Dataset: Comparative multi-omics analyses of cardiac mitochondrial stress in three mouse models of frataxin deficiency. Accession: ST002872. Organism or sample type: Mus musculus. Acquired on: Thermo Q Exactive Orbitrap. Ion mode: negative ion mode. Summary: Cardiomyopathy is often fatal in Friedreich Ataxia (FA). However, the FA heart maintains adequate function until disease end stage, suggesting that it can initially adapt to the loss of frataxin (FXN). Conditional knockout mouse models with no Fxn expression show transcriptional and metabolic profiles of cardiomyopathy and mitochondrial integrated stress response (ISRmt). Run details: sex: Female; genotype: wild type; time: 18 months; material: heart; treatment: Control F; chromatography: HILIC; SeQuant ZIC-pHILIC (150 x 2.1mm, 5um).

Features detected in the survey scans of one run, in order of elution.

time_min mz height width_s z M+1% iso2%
6.51 166.026 2.1e4 30 - - -
6.51 73.970 2.1e4 36 - - -
6.51 112.981 1.7e4 94 - - -
6.51 283.082 1.5e4 6 - - -
6.53 138.002 2.3e4 127 - - -
6.53 103.004 1.9e4 9 - - -
6.53 137.967 1.8e4 49 - - -
6.55 99.006 8.4e4 97 - - -
6.55 204.034 5.1e4 14 - - -
6.55 168.041 1.6e4 34 - - -
6.55 205.025 1.5e4 12 - - -
6.57 210.983 1.3e5 49 - - -
6.57 204.066 3.9e4 14 - - -
6.57 226.083 2.4e4 13 - - -
6.57 172.830 2.1e4 24 - - -
6.57 286.070 2.1e4 32 - - -
6.57 92.928 1.9e4 19 - - -
6.57 217.014 1.5e4 13 - - -
6.59 150.001 8.8e4 93 - - -
6.59 170.833 4.6e4 22 - - -
6.59 256.996 4.1e4 25 - - -
6.59 209.989 3.2e4 48 - - -
6.59 132.900 3.2e4 28 - - -
6.59 246.981 2.5e4 20 - - -
6.59 456.995 2.5e4 20 - - -
6.59 119.039 2.2e4 10 - - -
6.59 305.023 2.1e4 24 - - -
6.59 338.998 2.0e4 13 - - -
6.59 441.017 2.0e4 13 - - -
6.59 237.008 1.9e4 18 - - -
6.59 202.018 1.8e4 35 - - -
6.62 283.028 6.8e4 32 - - -
6.62 381.009 6.5e4 24 - - -
6.62 132.982 5.3e4 43 - - -
6.62 359.014 3.6e4 34 - - -
6.62 168.836 3.0e4 23 - - -
6.62 365.031 2.8e4 24 - - -
6.62 137.010 2.4e4 121 - - -
6.62 284.990 2.3e4 32 - - -
6.62 178.978 1.9e4 19 - - -
6.62 132.868 1.6e4 10 - - -
6.62 160.977 1.6e4 8 - - -
6.62 151.008 1.5e4 20 - - -
6.64 149.988 5.6e4 45 - - -
6.64 228.064 4.9e4 15 - - -
6.64 109.000 3.8e4 38 - - -
6.64 272.125 1.8e4 11 - - -
6.64 148.023 1.6e4 34 - - -
6.66 252.109 3.5e4 13 - - -
6.66 176.981 3.5e4 103 - - -
6.66 463.012 2.2e4 26 - - -
6.66 204.970 1.6e4 15 - - -
6.68 229.048 1.5e5 15 - - -
6.68 231.045 4.8e4 14 - - -
6.68 162.023 3.0e4 14 - - -
6.68 274.962 3.0e4 20 - - -
6.68 356.964 2.1e4 20 - - -
6.68 301.980 1.9e4 11 - - -
6.70 193.071 1.3e5 15 - - -
6.70 239.077 9.1e4 18 - - -
6.70 142.998 2.9e4 32 - - -
6.70 125.900 2.3e4 8 - - -
6.70 136.015 2.1e4 106 - - -
6.70 222.077 1.9e4 35 - - -
6.70 100.012 1.5e4 34 - - -
6.72 198.077 1.9e4 20 - - -
6.72 118.030 1.7e4 96 - - -
6.74 404.064 4.9e4 11 - - -
6.74 306.083 4.0e4 11 - - -
6.74 269.026 2.0e4 10 - - -
6.74 125.044 1.8e4 33 - - -
6.76 246.074 9.7e4 14 - - -
6.76 322.060 7.3e4 11 - - -
6.76 143.991 6.0e4 37 - - -
6.76 179.014 3.0e4 149 - - -
6.76 486.066 1.9e4 5 - - -
6.76 140.072 1.9e4 21 - - -
6.76 388.086 1.8e4 8 - - -
6.76 320.171 1.7e4 9 - - -
6.79 104.043 4.1e4 20 - - -
6.79 253.031 2.9e4 16 - - -
6.79 125.900 2.7e4 8 - - -
6.79 116.043 2.3e4 155 - - -
6.81 222.030 3.2e4 11 - - -
6.81 215.994 1.8e4 17 - - -
6.81 141.011 1.7e4 30 - - -
6.81 234.158 1.6e4 14 - - -
6.83 147.045 9.6e4 15 - - -
6.83 249.049 4.9e4 13 - - -
6.83 164.079 3.2e4 16 - - -
6.83 177.034 2.4e4 50 - - -
6.83 119.039 1.6e4 18 - - -
6.83 150.948 1.6e4 19 - - -
6.85 242.007 3.5e4 40 - - -
6.85 177.048 2.5e4 23 - - -
6.85 102.028 2.4e4 357 - - -
6.85 135.056 1.7e4 37 - - -
6.85 171.041 1.7e4 53 - - -
6.85 97.041 1.6e4 31 - - -
6.87 103.004 5.1e4 20 - - -
6.87 186.077 2.3e4 15 - - -
6.87 131.054 1.8e4 19 - - -
6.87 113.027 1.7e4 19 - - -
6.87 185.057 1.7e4 52 - - -
6.87 141.067 1.6e4 27 - - -
6.89 201.088 6.9e4 12 - - -
6.89 149.989 5.2e4 33 - - -
6.89 125.900 3.6e4 17 - - -
6.89 356.098 2.3e4 5 - - -
6.89 302.135 2.1e4 9 - - -
6.89 160.025 1.9e4 16 - - -
6.89 165.041 1.5e4 9 - - -
6.91 163.018 7.5e4 12 - - -
6.91 109.001 2.9e4 16 - - -
6.91 183.077 1.8e4 25 - - -
6.93 338.088 9.5e4 7 - - -
6.93 130.042 5.3e4 10 - - -
6.93 211.134 2.8e4 60 - - -
6.93 177.048 2.3e4 12 - - -
6.93 136.007 2.2e4 11 - - -
6.93 155.010 2.1e4 67 - - -
6.93 106.041 2.1e4 105 - - -
6.93 152.071 1.8e4 30 - - -
6.93 186.040 1.8e4 80 - - -
6.93 166.026 1.8e4 22 - - -
6.93 297.243 1.6e4 10 - - -
6.93 76.012 1.5e4 24 - - -
6.95 130.082 7.3e4 7 - - -
6.95 130.080 3.0e4 10 - - -
6.95 147.946 2.1e4 26 - - -
6.95 154.062 2.0e4 50 - - -
6.95 200.056 1.8e4 24 - - -
6.95 110.044 1.5e4 33 - - -
6.97 213.124 1.1e5 14 - - -
6.97 344.132 7.9e4 16 - - -
6.97 144.103 5.5e4 14 - - -
6.97 188.093 5.0e4 16 - - -
6.97 130.048 3.1e4 11 - - -
6.97 465.245 3.0e4 11 - - -
6.97 154.037 2.8e4 23 - - -
6.97 199.049 2.6e4 12 - - -
6.97 139.023 2.6e4 159 - - -
6.97 333.203 2.5e4 7 - - -
6.97 168.041 2.2e4 27 - - -
6.97 223.093 1.9e4 6 - - -
6.97 197.045 1.8e4 80 - - -
6.99 218.139 1.5e5 14 - - -
6.99 169.098 1.2e5 12 - - -
6.99 325.107 7.1e4 11 - - -
6.99 110.976 7.1e4 19 - - -
6.99 304.103 6.7e4 7 - - -
6.99 137.986 6.3e4 19 - - -
6.99 288.076 5.9e4 12 - - -
6.99 272.099 3.3e4 14 - - -
6.99 175.061 2.8e4 51 - - -
6.99 121.041 2.7e4 95 - - -
6.99 208.029 2.6e4 9 - - -
6.99 547.248 2.4e4 11 - - -
6.99 187.061 2.2e4 22 - - -
6.99 163.072 1.7e4 11 - - -
6.99 231.087 1.6e4 31 - - -
7.01 160.061 5.1e4 12 - - -
7.01 668.361 4.7e4 11 - - -
7.01 420.118 3.9e4 16 - - -
7.01 134.074 3.6e4 15 - - -
7.01 670.339 2.8e4 9 - - -
7.01 248.114 2.8e4 14 - - -
7.01 239.140 2.5e4 87 - - -
7.01 178.064 2.0e4 6 - - -
7.01 94.981 1.9e4 20 - - -
7.01 220.119 1.8e4 7 - - -
7.01 404.141 1.8e4 10 - - -
7.01 360.097 1.8e4 11 - - -
7.01 215.994 1.5e4 10 - - -
7.03 212.090 1.1e5 12 - - -
7.03 112.987 5.7e4 11 - - -
7.03 215.103 2.2e4 10 - - -
7.03 175.025 2.1e4 29 - - -
7.03 172.025 2.0e4 35 - - -
7.03 358.114 1.8e4 5 - - -
7.03 151.007 1.8e4 16 - - -
7.03 370.079 1.7e4 9 - - -
7.03 173.093 1.6e4 6 - - -
7.06 195.033 2.4e4 7 - - -
7.06 284.111 2.2e4 10 - - -
7.06 462.191 1.6e4 7 - - -
7.10 470.188 8.8e4 10 - - -
7.10 552.192 4.3e4 10 - - -
7.10 138.028 2.2e4 112 - - -
7.12 307.104 1.9e4 5 - - -
7.14 211.097 1.9e4 22 - - -
7.14 135.056 1.9e4 44 - - -
7.14 206.046 1.7e4 47 - - -
7.16 176.093 1.5e5 14 - - -
7.16 128.018 1.9e4 48 - - -
7.20 125.900 3.8e4 12 - - -
7.20 267.062 3.7e4 11 - - -
7.20 332.096 3.5e4 14 - - -
7.20 459.196 2.8e4 9 - - -
7.20 213.150 2.2e4 144 - - -
